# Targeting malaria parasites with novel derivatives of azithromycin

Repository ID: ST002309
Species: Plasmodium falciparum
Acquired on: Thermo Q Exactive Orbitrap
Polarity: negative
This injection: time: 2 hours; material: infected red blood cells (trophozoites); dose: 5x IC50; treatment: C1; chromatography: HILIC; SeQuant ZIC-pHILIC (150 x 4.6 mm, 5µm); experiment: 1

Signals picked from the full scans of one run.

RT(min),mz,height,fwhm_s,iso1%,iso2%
13.67,160.941,4.2e4,7,-,-
13.67,887.999,4.1e4,10,-,-
13.67,306.854,3.6e4,8,-,-
13.68,198.892,2.3e5,9,-,-
13.68,781.020,6.9e4,11,-,-
13.68,1062.604,6.7e4,10,98,-
13.68,839.985,6.6e4,6,25,67
13.68,304.857,5.4e4,7,-,-
13.68,679.951,4.9e4,8,-,-
13.68,298.840,4.1e4,7,-,-
13.68,171.139,3.6e4,16,-,-
13.70,258.848,1.4e5,9,-,-
13.70,800.002,9.7e4,7,50,63
13.70,136.892,8.5e4,36,-,-
13.70,677.954,7.4e4,7,-,-
13.70,621.992,6.9e4,11,-,-
13.70,336.168,5.6e4,17,-,-
13.70,1122.563,4.7e4,5,-,-
13.70,260.845,3.9e4,9,-,-
13.70,96.960,3.9e4,7,-,-
13.72,200.890,1.6e5,10,-,-
13.72,98.974,7.8e4,7,-,-
13.72,394.187,6.5e4,11,-,-
13.72,1034.129,6.5e4,8,91,-
13.72,345.142,5.0e4,17,-,-
13.72,857.959,4.7e4,6,-,-
13.72,1064.106,4.4e4,6,-,-
13.72,545.195,3.7e4,5,-,-
13.73,134.895,2.7e5,40,-,-
13.73,630.274,1.1e5,16,-,-
13.73,1091.585,5.1e4,5,93,-
13.73,103.999,4.5e4,9,-,-
13.73,316.807,4.3e4,7,-,-
13.73,873.191,4.2e4,14,-,-
13.73,224.013,3.7e4,11,-,-
13.73,135.895,3.4e4,9,-,-
13.75,256.851,1.2e5,10,-,-
13.75,371.219,7.6e4,14,-,-
13.75,162.839,6.1e4,4,-,-
13.75,597.387,5.3e4,13,-,-
13.75,859.959,4.6e4,8,-,-
13.76,181.072,1.7e5,20,-,-
13.76,248.838,1.5e5,10,-,-
13.76,192.876,1.4e5,11,-,-
13.76,252.832,1.3e5,9,-,-
13.76,132.921,1.2e5,13,-,-
13.76,134.918,9.2e4,11,-,-
13.76,839.972,8.7e4,8,-,-
13.76,897.932,8.0e4,10,-,-
13.76,308.794,7.0e4,8,-,-
13.76,487.233,6.6e4,20,-,-
13.76,896.937,5.5e4,8,-,-
13.76,194.873,4.6e4,7,-,-
13.76,191.056,4.5e4,8,-,-
13.76,807.995,4.4e4,6,-,-
13.76,227.202,4.3e4,4,-,-
13.76,187.061,4.1e4,8,-,-
13.76,162.023,4.0e4,7,-,-
13.78,195.811,2.7e5,7,-,-
13.78,835.978,2.1e5,11,35,107
13.78,250.835,2.0e5,10,-,-
13.78,199.805,1.8e5,7,-,-
13.78,190.879,1.3e5,9,-,-
13.78,953.894,1.1e5,10,60,80
13.78,331.150,6.5e4,16,-,-
13.78,951.894,5.8e4,7,-,-
13.78,160.842,5.7e4,11,-,-
13.78,205.073,5.3e4,20,-,-
13.78,201.802,5.0e4,4,-,-
13.78,332.847,4.3e4,6,-,-
13.78,306.797,4.2e4,5,-,-
13.78,631.277,4.1e4,10,-,-
13.80,212.887,1.5e5,13,-,-
13.80,264.138,1.4e5,13,-,-
13.80,245.044,1.3e5,13,-,-
13.80,893.936,1.1e5,10,42,-
13.80,378.098,1.1e5,24,-,-
13.80,224.057,9.6e4,9,-,-
13.80,318.096,7.1e4,12,-,-
13.80,1011.852,6.5e4,9,-,-
13.80,417.180,6.1e4,11,-,-
13.80,334.843,6.1e4,10,-,-
13.80,147.030,5.7e4,15,-,-
13.80,516.278,5.3e4,15,-,-
13.80,330.156,5.2e4,8,-,-
13.80,336.840,4.3e4,6,-,-
13.80,272.843,4.2e4,8,-,-
13.80,236.866,4.0e4,7,-,-
13.80,866.955,3.7e4,7,-,-
13.81,211.084,2.0e5,13,-,-
13.81,214.884,1.6e5,12,-,-
13.81,895.934,1.4e5,11,-,-
13.81,130.957,1.2e5,8,-,-
13.81,120.949,6.9e4,27,-,-
13.81,221.155,6.4e4,11,-,-
13.81,1013.849,6.2e4,6,-,-
13.81,132.954,5.7e4,7,-,-
13.81,310.791,5.2e4,9,-,-
13.81,189.077,5.0e4,11,-,-
13.81,270.846,4.9e4,9,-,-
